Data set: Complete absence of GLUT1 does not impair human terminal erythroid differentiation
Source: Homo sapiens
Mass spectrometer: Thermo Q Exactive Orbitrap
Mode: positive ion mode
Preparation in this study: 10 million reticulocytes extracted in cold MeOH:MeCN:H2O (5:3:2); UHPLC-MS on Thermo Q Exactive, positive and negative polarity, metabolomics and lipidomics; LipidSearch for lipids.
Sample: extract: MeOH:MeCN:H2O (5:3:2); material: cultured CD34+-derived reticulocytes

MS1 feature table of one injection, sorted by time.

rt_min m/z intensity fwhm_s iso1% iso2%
0.96 375.2232 2.0e4 5 - -
0.96 279.6206 1.9e4 4 - -
0.96 416.9990 1.8e4 15 - -
0.96 260.1966 1.6e4 6 - -
0.96 384.0030 1.5e4 11 - -
0.96 195.9935 1.3e4 5 - -
0.96 257.2472 1.3e4 48 - -
0.96 102.0999 1.2e4 44 - -
0.96 172.1524 1.1e4 7 - -
0.96 86.0971 2.7e5 4 - -
0.96 209.0149 5.4e4 11 - -
0.96 294.1542 5.3e4 9 - -
0.96 188.1154 4.2e4 8 - -
0.96 374.9879 3.1e4 11 - -
0.96 333.5697 2.2e4 15 - -
0.96 237.0865 1.7e4 7 - -
0.96 245.0992 1.5e4 6 - -
0.97 138.0185 3.6e4 14 - -
0.97 170.0811 1.2e4 7 - -
0.98 276.1438 2.5e4 9 - -
0.98 172.0967 1.7e4 11 - -
0.98 115.0869 1.4e4 21 - -
0.98 200.0096 1.0e4 3 - -
0.99 375.9957 7.4e4 12 - -
0.99 197.5069 5.7e4 12 - -
0.99 259.0639 3.2e4 12 - -
0.99 180.5154 2.4e4 10 - -
0.99 185.0419 1.9e4 12 - -
0.99 420.9930 1.8e4 10 - -
0.99 606.0838 1.4e4 34 - -
0.99 404.1117 1.3e4 2 - -
0.99 352.0446 1.3e4 3 - -
0.99 161.0960 1.2e4 7 - -
0.99 135.0680 1.4e4 3 - -
0.99 142.0862 1.2e4 12 - -
0.99 82.0659 1.2e4 27 - -
0.99 206.0666 1.2e4 13 - -
1.00 131.0815 4.0e4 38 - -
1.00 233.1129 2.1e4 6 - -
1.00 113.0237 1.3e4 45 - -
1.00 112.0760 1.3e4 41 - -
1.00 97.0766 1.2e4 19 - -
1.01 233.0917 2.3e4 6 - -
1.01 126.0550 2.0e4 60 - -
1.01 140.0706 1.0e4 7 - -
1.01 85.0848 8.9e3 7 - -
1.02 246.2061 2.6e5 9 14 -
1.02 218.1385 2.1e5 6 11 -
1.02 351.0405 1.0e5 7 - -
1.02 168.1229 2.4e4 9 - -
1.02 162.0582 1.6e4 7 - -
1.02 125.0235 1.6e4 51 - -
1.02 186.1851 1.3e4 2 - -
1.02 90.0090 2.2e4 33 - -
1.02 262.1646 2.2e4 5 - -
1.03 221.0918 6.4e4 8 - -
1.03 168.0655 2.3e4 25 - -
1.03 210.1123 1.3e4 10 - -
1.03 67.0551 1.1e4 7 - -
1.04 85.0767 1.5e5 55 - -
1.04 203.0813 5.0e4 7 - -
1.04 196.1542 3.2e4 8 - -
1.04 144.1018 2.1e4 23 - -
1.04 426.9910 2.1e4 25 - -
1.04 137.1324 1.3e4 39 - -
1.04 188.0917 1.3e4 4 - -
1.04 102.0343 1.2e4 5 - -
1.04 133.0858 1.1e4 3 - -
1.04 177.9577 1.0e4 5 - -
1.04 159.9617 1.0e4 6 - -
1.05 99.0142 4.6e4 4 - -
1.05 89.0603 4.3e4 18 - -
1.05 192.0514 1.1e4 5 - -
1.05 186.0760 3.9e4 28 - -
1.05 78.9992 1.1e4 4 - -
1.06 75.0269 4.3e4 41 - -
1.06 126.1027 3.2e4 21 - -
1.06 84.0644 1.4e4 25 - -
1.06 93.0372 1.3e4 14 - -
1.06 115.0505 1.2e4 14 - -
1.07 116.0529 7.1e4 51 - -
1.09 113.1076 2.4e4 58 - -
1.09 667.1756 1.2e4 37 - -
1.09 239.1484 1.1e4 6 - -
1.10 204.0865 1.4e5 27 - -
1.10 290.1342 2.2e4 8 - -
1.10 363.0407 1.9e4 5 - -
1.10 589.0439 1.3e4 20 - -
1.10 199.1692 1.2e4 37 - -
1.10 172.1524 1.1e4 36 - -
1.10 299.0790 1.1e4 36 - -
1.10 241.2159 1.0e4 19 - -
1.10 138.0549 6.7e4 32 - -
1.10 99.0140 5.4e4 4 - -
1.11 215.9115 1.2e4 38 - -
1.11 118.0688 1.1e4 38 - -
1.11 78.9986 1.1e4 11 - -
1.11 148.9324 9.9e3 6 - -
1.11 283.0694 9.7e3 7 - -
1.12 630.0702 5.2e4 22 21 -
1.12 378.1325 2.1e4 10 - -
1.12 113.0965 1.5e4 49 - -
1.12 83.0395 1.1e4 10 - -
1.12 269.2107 9.6e3 9 - -
1.13 608.0881 2.0e5 28 20 6
1.13 405.0090 7.8e4 27 - -
1.13 111.0920 2.6e4 27 - -
1.13 584.0881 2.1e4 24 - -
1.13 331.2838 1.6e4 15 - -
1.13 662.0072 1.3e4 14 - -
1.13 205.0900 1.3e4 17 - -
1.13 652.0520 1.1e4 16 - -
1.13 156.0420 1.1e4 3 - -
1.13 89.0716 9.8e3 11 - -
1.13 324.2164 9.0e3 3 - -
1.14 102.0343 1.2e4 10 - -
1.14 109.0288 1.1e4 5 - -
1.14 183.1017 1.1e4 38 - -
1.14 464.1303 1.1e4 8 - -
1.14 131.1068 1.0e4 6 - -
1.15 87.5063 1.3e4 11 - -
1.15 184.0968 1.1e4 13 - -
1.16 71.0864 1.3e4 40 - -
1.16 85.0403 2.9e4 10 - -
1.16 72.0690 2.6e4 9 - -
1.16 128.1070 1.2e4 15 - -
1.16 238.1295 1.2e4 16 - -
1.16 137.0822 1.1e4 11 - -
1.16 96.0562 1.1e4 9 - -
1.16 138.0661 9.7e3 9 - -
1.16 172.0183 8.9e3 3 - -
1.17 98.0718 6.3e4 60 - -
1.17 122.0715 3.5e4 20 - -
1.17 133.1012 9.9e3 16 - -
1.18 179.0926 5.0e4 22 - -
1.18 71.0612 4.9e4 35 - -
1.18 84.0563 3.9e4 34 - -
1.18 117.0661 3.2e4 14 - -
1.18 109.0764 1.6e4 26 - -
1.18 197.1032 1.4e4 19 - -
1.18 197.0596 1.1e4 31 - -
1.19 100.0398 1.3e5 14 - -
1.19 100.0636 4.3e4 9 - -
1.19 118.0501 2.0e4 32 - -
1.19 83.0498 1.1e4 3 - -
1.19 71.0500 1.1e4 14 - -
1.20 75.0561 5.4e4 35 - -
1.20 72.0452 4.4e4 38 - -
1.20 229.1796 1.2e4 34 - -
1.20 85.0848 9.9e3 17 - -
1.21 87.0923 3.8e4 37 - -
1.21 247.1285 2.0e4 18 - -
1.23 101.0602 7.3e4 15 - -
1.23 99.0141 5.0e4 3 - -
1.23 186.1124 1.4e4 11 - -
1.23 93.0705 1.3e4 45 - -
1.23 280.1622 1.2e4 16 - -
1.23 91.0577 1.1e4 7 - -
1.23 213.1595 1.0e4 6 - -
1.23 200.0785 9.4e3 7 - -
1.23 79.5203 8.1e3 3 - -
1.24 87.5062 1.4e4 4 - -
1.24 345.8932 1.3e4 39 - -
1.24 103.0870 1.1e4 17 - -
1.24 269.2835 1.1e4 4 - -
1.24 119.0818 9.5e3 8 - -
1.24 163.9980 9.4e3 5 - -
1.24 197.1535 8.5e3 5 - -
1.24 140.0706 8.4e3 4 - -
1.24 145.0495 8.1e3 6 - -
1.24 138.0662 7.9e3 4 - -
1.24 229.1044 7.9e3 3 - -
1.25 101.0966 1.6e5 60 - -
1.25 381.1518 5.2e4 19 - -
1.25 402.1301 2.1e4 20 - -
1.25 161.0960 9.8e3 11 - -
1.25 148.9325 8.4e3 5 - -
1.26 163.1147 2.5e4 53 - -
1.26 382.1430 1.3e4 14 - -
1.26 217.9600 9.9e3 6 - -
1.27 88.5038 1.1e4 23 - -
1.28 78.9986 1.3e4 27 - -
1.28 87.5062 1.2e4 3 - -
1.29 139.0501 1.0e4 16 - -
1.29 195.1017 8.6e3 10 - -
1.29 155.0703 1.0e4 6 - -
1.29 89.0716 9.1e3 3 - -
1.30 74.0690 8.0e3 3 - -
1.31 115.0393 1.2e4 4 - -
1.31 209.0919 1.1e4 6 - -
1.31 666.1310 8.7e3 4 - -
1.31 183.1378 8.4e3 4 - -
1.32 125.0026 1.2e4 17 - -
1.32 87.5060 1.2e4 4 - -
1.32 346.0631 1.1e4 16 - -
1.32 88.1127 1.1e4 16 - -
1.33 86.5063 1.5e4 8 - -
1.34 374.9880 1.1e4 6 - -
1.34 333.5695 1.1e4 9 - -
1.35 145.9543 2.5e4 55 - -
1.35 149.0597 1.7e4 26 - -
1.36 166.0862 2.7e5 16 10 -
1.36 120.0810 2.3e5 16 11 -
1.36 159.9691 1.8e5 49 - -
1.36 200.9721 7.0e4 53 - -
1.36 90.0920 3.6e4 62 - -
1.36 148.0184 1.7e4 42 - -
1.36 145.0351 1.6e4 40 - -
1.36 208.9436 1.5e4 37 - -
1.36 96.0449 1.4e4 46 - -
1.36 360.0229 1.2e4 12 - -
1.36 426.9909 1.1e4 2 - -
1.36 117.9800 9.6e3 8 - -
1.37 99.0142 5.1e4 8 - -
1.37 149.9665 1.5e4 37 - -
1.37 150.0141 1.2e4 29 - -
1.37 162.0760 1.1e4 6 - -
1.37 142.0863 8.4e3 4 - -
1.37 151.1480 7.5e3 3 - -
1.39 130.0080 9.0e4 54 - -
1.39 142.9619 3.2e4 49 - -
1.39 137.9641 3.0e4 60 - -
1.39 112.9562 2.6e4 56 - -
1.39 122.0195 2.0e4 49 - -
1.39 176.0133 1.6e4 45 - -
1.39 146.9612 1.0e4 29 - -
1.39 434.1692 1.0e4 4 - -
1.40 106.9923 4.0e4 52 - -
1.40 279.0906 2.3e4 9 - -
1.40 115.0393 8.6e3 5 - -
1.41 126.9721 6.3e4 58 - -
1.41 83.0395 1.3e4 19 - -
1.41 79.5203 1.2e4 11 - -
1.41 87.5062 1.1e4 4 - -
1.41 71.5303 1.1e4 11 - -
1.41 508.1882 1.0e4 9 - -
1.41 167.0705 9.2e3 11 - -
1.41 112.0873 1.6e5 62 - -
1.41 125.9864 1.2e5 55 - -
1.41 120.0238 5.7e4 49 - -
1.41 139.9632 5.0e4 52 - -
1.41 155.9743 4.9e4 53 - -
1.41 702.2125 2.1e4 53 - -
1.41 143.0702 1.5e4 52 - -
1.41 180.9896 1.4e4 36 - -
1.41 182.1175 1.1e4 7 - -
1.43 79.0186 2.0e5 47 - -
1.43 84.9604 6.8e4 53 - -
1.43 99.0142 5.4e4 14 - -
1.43 285.9169 1.5e4 39 - -
1.43 121.9663 1.4e4 36 - -
1.43 67.0551 1.1e4 30 - -
1.43 149.9528 1.1e4 16 - -
1.43 140.9855 9.8e3 16 - -
1.43 173.1172 9.4e3 6 - -
1.43 743.1935 7.7e3 7 - -
1.44 167.9770 5.0e4 41 - -
1.44 137.9868 3.4e4 43 - -
1.44 167.0554 2.9e4 61 - -
1.44 436.3416 2.2e4 51 - -
1.44 163.9980 1.1e4 17 - -
1.44 198.0008 9.5e3 7 - -
1.44 183.1379 8.7e3 11 - -
1.45 131.9743 9.6e4 57 - -
1.45 199.0752 6.9e4 69 - -
1.45 279.1587 6.0e4 78 - -
1.45 154.9668 5.7e4 55 - -
1.45 72.9380 4.9e4 57 - -
1.45 355.0695 3.2e4 61 - -
1.45 187.0938 3.0e4 13 - -
1.45 536.1648 2.4e4 53 49 -
1.45 143.9967 2.2e4 40 - -
1.45 132.0036 2.0e4 50 - -
1.45 99.5316 1.7e4 38 - -
1.45 225.0427 1.4e4 41 - -
1.45 331.2838 1.4e4 19 - -
1.45 100.9325 1.4e4 37 - -
1.45 243.1701 1.3e4 8 - -
1.45 91.0579 1.2e4 25 - -
1.45 293.1743 1.2e4 36 - -
1.45 87.5059 1.1e4 5 - -
1.45 128.1071 1.1e4 18 - -
1.45 704.2110 1.1e4 12 - -
1.45 684.2021 1.0e4 21 - -
1.45 221.0919 1.0e4 6 - -
1.45 238.9275 9.5e3 5 - -
1.45 109.0288 9.2e3 20 - -
1.45 170.0812 8.6e3 7 - -
1.46 97.9693 4.3e4 57 - -
1.46 102.0135 3.2e4 54 - -
1.46 138.9859 3.1e4 42 - -
1.46 554.1754 2.1e4 57 58 -
1.46 107.9508 1.6e4 37 - -
1.46 703.2132 1.3e4 36 - -
1.46 181.9925 1.0e4 17 - -
1.46 593.1570 9.6e3 9 - -
1.46 109.0764 9.4e3 6 - -
1.47 121.9718 3.2e4 47 - -
1.47 450.0181 2.7e4 36 - -
1.47 140.9820 2.5e4 42 - -
1.47 86.0071 2.2e4 49 - -
1.47 167.0127 1.4e4 41 - -
1.47 164.9949 1.3e4 31 - -
1.47 172.0183 1.1e4 16 - -
1.47 151.0754 1.0e4 15 - -
1.47 195.0994 9.1e3 12 - -
1.47 133.1013 8.9e3 3 - -
1.47 302.1959 8.6e4 10 17 -
1.47 116.9664 5.1e4 40 - -
1.47 88.0238 4.2e4 40 - -
1.47 758.2207 1.7e4 48 72 61
1.47 162.0019 1.4e4 34 - -
1.47 207.9852 1.2e4 16 - -
1.47 98.9561 1.2e4 35 - -
1.47 629.1945 1.2e4 24 - -
1.47 130.1228 1.2e4 39 - -
1.47 213.1847 1.1e4 17 - -
1.47 480.1566 1.1e4 5 - -
1.47 239.2366 1.0e4 10 - -
1.47 131.1068 9.9e3 23 - -
1.47 109.0228 9.9e3 6 - -
1.47 150.1276 8.2e3 8 - -
1.47 142.1226 8.1e3 3 - -
1.48 143.0395 2.9e4 52 - -
1.48 218.1750 1.1e4 6 - -
1.48 71.5303 1.1e4 10 - -
1.48 213.1595 9.5e3 15 - -
1.48 116.9766 9.1e3 7 - -
1.48 151.1480 8.3e3 9 - -
1.48 520.1393 7.9e3 4 - -
1.48 156.9907 7.1e3 4 - -
1.49 157.9738 1.4e4 35 - -
1.49 85.0848 9.4e3 7 - -
1.50 164.9300 1.3e4 39 - -
1.50 206.0667 1.2e4 25 - -
1.51 161.0961 1.0e4 17 - -
1.52 141.9790 2.5e4 44 - -
1.52 217.9598 1.0e4 13 - -
1.54 87.5059 1.4e4 9 - -
1.54 102.0343 1.3e4 18 - -
1.55 190.9928 1.8e4 41 - -
1.55 245.0918 1.1e4 11 - -
1.56 162.9980 1.2e5 44 - -
1.56 628.1939 2.1e4 24 - -
1.56 610.1835 1.6e4 38 - -
1.56 301.1407 1.4e4 36 - -
1.56 280.1621 1.1e4 21 - -
1.56 200.0786 1.0e4 14 - -
1.56 127.0867 8.2e3 6 - -
1.56 115.0393 8.0e3 6 - -
1.57 130.9665 1.9e5 50 - -
1.57 171.9928 3.6e4 49 - -
1.57 299.0614 1.4e4 39 - -
1.57 184.1444 1.2e4 30 - -
1.57 83.0223 9.5e3 11 - -
1.57 112.0066 8.8e3 17 - -
1.57 233.0783 8.0e3 7 - -
1.57 197.1535 7.9e3 3 - -
1.58 161.0028 1.5e4 41 - -
1.58 139.0501 1.2e4 12 - -
1.58 241.2159 1.2e4 16 - -
1.58 147.0762 1.1e4 8 - -
1.58 230.9639 9.0e3 6 - -
1.58 704.2105 8.7e3 7 - -
1.58 173.1171 7.4e3 3 - -
1.59 148.0602 7.4e3 7 - -
1.60 132.0767 1.1e4 6 - -
1.60 362.9847 3.0e4 8 - -
1.60 156.0420 1.3e4 20 - -
1.60 174.9567 9.6e3 4 - -
1.60 167.0705 9.3e3 8 - -
1.60 159.9456 9.0e3 20 - -
1.60 480.1564 8.0e3 5 - -
1.61 122.9843 1.1e4 35 - -
1.61 129.9345 8.7e3 12 - -
1.62 213.9224 1.5e4 34 - -
1.62 163.9649 9.9e3 17 - -
1.63 128.9509 2.3e5 57 - -
1.63 428.0362 2.2e5 50 11 -
1.63 224.1279 2.1e5 10 14 -
1.63 308.0908 1.1e5 13 14 -
1.63 322.9924 8.7e4 16 - -
1.63 148.9770 6.3e4 42 - -
1.63 341.0030 3.8e4 16 - -
1.63 156.9660 3.4e4 50 - -
1.63 243.0262 2.9e4 16 - -
1.63 236.9384 2.5e4 38 - -
1.63 114.9673 2.4e4 59 - -
1.63 225.0156 2.3e4 9 - -
1.63 89.9405 2.1e4 51 - -
1.63 182.1175 2.0e4 6 - -
1.63 150.9790 1.8e4 48 - -
1.63 126.9555 1.7e4 40 - -
1.63 90.9483 1.2e4 27 - -
1.63 148.9324 1.2e4 20 - -
1.63 324.2165 1.1e4 18 - -
1.63 184.9607 1.1e4 23 - -
1.63 238.9274 1.1e4 7 - -
1.63 183.9887 1.0e4 18 - -
1.63 109.0764 9.8e3 4 - -
